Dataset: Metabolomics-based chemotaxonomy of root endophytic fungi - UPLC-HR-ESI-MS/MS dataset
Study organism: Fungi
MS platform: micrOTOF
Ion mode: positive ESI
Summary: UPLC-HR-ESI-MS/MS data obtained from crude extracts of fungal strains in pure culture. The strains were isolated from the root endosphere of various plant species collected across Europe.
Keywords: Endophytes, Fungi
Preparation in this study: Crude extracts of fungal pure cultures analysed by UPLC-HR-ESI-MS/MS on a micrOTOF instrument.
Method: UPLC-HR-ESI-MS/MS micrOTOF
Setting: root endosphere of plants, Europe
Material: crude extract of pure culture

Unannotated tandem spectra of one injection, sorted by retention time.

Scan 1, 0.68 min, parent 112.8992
No.	m/e	rel_int
1	102.516	100

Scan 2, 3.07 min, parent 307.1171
No.	m/e	rel_int
1	116.026	83
2	123.985	16
3	130.083	71
4	154.051	87
5	166.963	43
6	168.930	96
7	170.967	47
8	189.926	16
9	214.815	24
10	220.060	100

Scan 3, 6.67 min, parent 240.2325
No.	m/e	rel_int
1	97.963	75
2	97.969	64
3	118.026	100
4	119.042	54
5	119.084	75
6	132.003	58
7	137.063	51
8	148.978	72
9	171.990	84
10	221.097	68

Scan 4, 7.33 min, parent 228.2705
No.	m/e	rel_int
1	97.969	28
2	97.976	23
3	110.084	100
4	132.017	77
5	152.918	74

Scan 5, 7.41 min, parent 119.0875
No.	m/e	rel_int
1	103.076	27
2	103.082	82
3	103.089	100
4	103.095	53
5	103.102	22
6	103.108	13

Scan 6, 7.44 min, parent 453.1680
No.	m/e	rel_int
1	109.060	29
2	132.127	32
3	135.070	100
4	217.111	34
5	257.084	66
6	267.108	62
7	283.183	84
8	368.197	53
9	411.404	24

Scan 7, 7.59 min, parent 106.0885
No.	m/e	rel_int
1	104.084	100

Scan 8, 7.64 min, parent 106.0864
No.	m/e	rel_int
1	104.922	100

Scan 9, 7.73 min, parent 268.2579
No.	m/e	rel_int
1	159.932	54
2	182.105	100
3	227.020	82

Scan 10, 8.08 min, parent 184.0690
No.	m/e	rel_int
1	105.078	100
2	128.891	92

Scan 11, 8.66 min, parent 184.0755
No.	m/e	rel_int
1	132.946	100
2	176.880	17

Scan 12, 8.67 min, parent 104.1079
No.	m/e	rel_int
1	101.074	18
2	101.080	67
3	101.087	100
4	101.093	69
5	101.099	29

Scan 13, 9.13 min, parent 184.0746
No.	m/e	rel_int
1	135.898	14
2	157.109	100

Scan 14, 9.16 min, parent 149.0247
No.	m/e	rel_int
1	124.934	100

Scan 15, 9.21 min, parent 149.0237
No.	m/e	rel_int
1	95.087	13
2	95.093	58
3	95.099	100
4	95.105	81
5	95.111	39
6	95.118	19
7	95.124	13

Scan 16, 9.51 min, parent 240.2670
No.	m/e	rel_int
1	95.912	25
2	95.918	55
3	95.924	57
4	95.931	32
5	107.047	68
6	118.033	100
7	120.077	57
8	121.074	51
9	195.143	89
10	206.054	35

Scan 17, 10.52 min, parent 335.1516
No.	m/e	rel_int
1	149.133	100
2	153.036	100
3	154.944	81
4	157.014	92
5	168.997	79
6	177.007	81
7	193.002	83
8	198.020	96
9	199.013	94
10	256.026	88

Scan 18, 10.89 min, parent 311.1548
No.	m/e	rel_int
1	97.066	26
2	97.072	20
3	111.106	86
4	118.026	78
5	128.977	100
6	131.092	100
7	184.133	79
8	263.106	78

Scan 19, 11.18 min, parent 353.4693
No.	m/e	rel_int
1	95.074	55
2	95.080	53
3	95.087	29
4	121.102	100
5	137.071	76
6	139.116	92
7	154.130	60
8	203.174	36
9	224.035	69
10	241.039	72

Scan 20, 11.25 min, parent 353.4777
No.	m/e	rel_int
1	95.074	75
2	95.080	100
3	95.087	90
4	97.104	75
5	107.086	94
6	133.099	80
7	135.107	82
8	158.994	86
9	196.192	80
10	222.024	100

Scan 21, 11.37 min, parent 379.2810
No.	m/e	rel_int
1	95.074	83
2	96.086	91
3	107.086	85
4	110.124	93
5	133.107	80
6	135.152	83
7	166.054	80
8	173.117	100
9	237.159	83
10	253.148	72

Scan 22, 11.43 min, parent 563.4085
No.	m/e	rel_int
1	135.122	86
2	139.123	79
3	152.111	97
4	209.092	80
5	209.101	78
6	247.081	87
7	413.209	80
8	413.222	98
9	415.200	84
10	415.213	100

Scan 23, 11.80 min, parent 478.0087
No.	m/e	rel_int
1	167.991	83
2	171.990	77
3	171.999	88
4	187.006	97
5	187.014	96
6	227.039	95
7	285.110	84
8	413.222	100
9	413.235	88
10	429.294	77

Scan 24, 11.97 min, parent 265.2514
No.	m/e	rel_int
1	127.991	100
2	148.807	53

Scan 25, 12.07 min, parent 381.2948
No.	m/e	rel_int
1	112.032	91
2	142.053	100
3	151.055	86
4	199.013	44
5	264.282	63
6	265.119	48
7	285.808	30
8	333.193	54
9	353.336	56

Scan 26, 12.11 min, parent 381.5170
No.	m/e	rel_int
1	108.081	77
2	120.147	49
3	179.024	100
4	194.922	20

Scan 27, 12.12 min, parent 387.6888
No.	m/e	rel_int
1	122.019	100
2	132.083	90
3	149.024	99
4	210.988	60
5	219.015	76
6	241.009	85
7	241.147	63
8	296.361	90
9	313.112	74
10	313.281	74

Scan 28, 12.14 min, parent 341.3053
No.	m/e	rel_int
1	95.074	48
2	95.080	100
3	95.087	94
4	95.093	46
5	97.104	54
6	98.108	44
7	98.114	45
8	109.100	43
9	178.939	59
10	178.948	50

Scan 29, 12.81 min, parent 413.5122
No.	m/e	rel_int
1	125.083	71
2	156.990	100
3	158.978	64
4	195.010	68
5	195.099	45
6	213.106	78
7	252.936	60
8	268.033	45
9	357.311	46
10	411.404	48
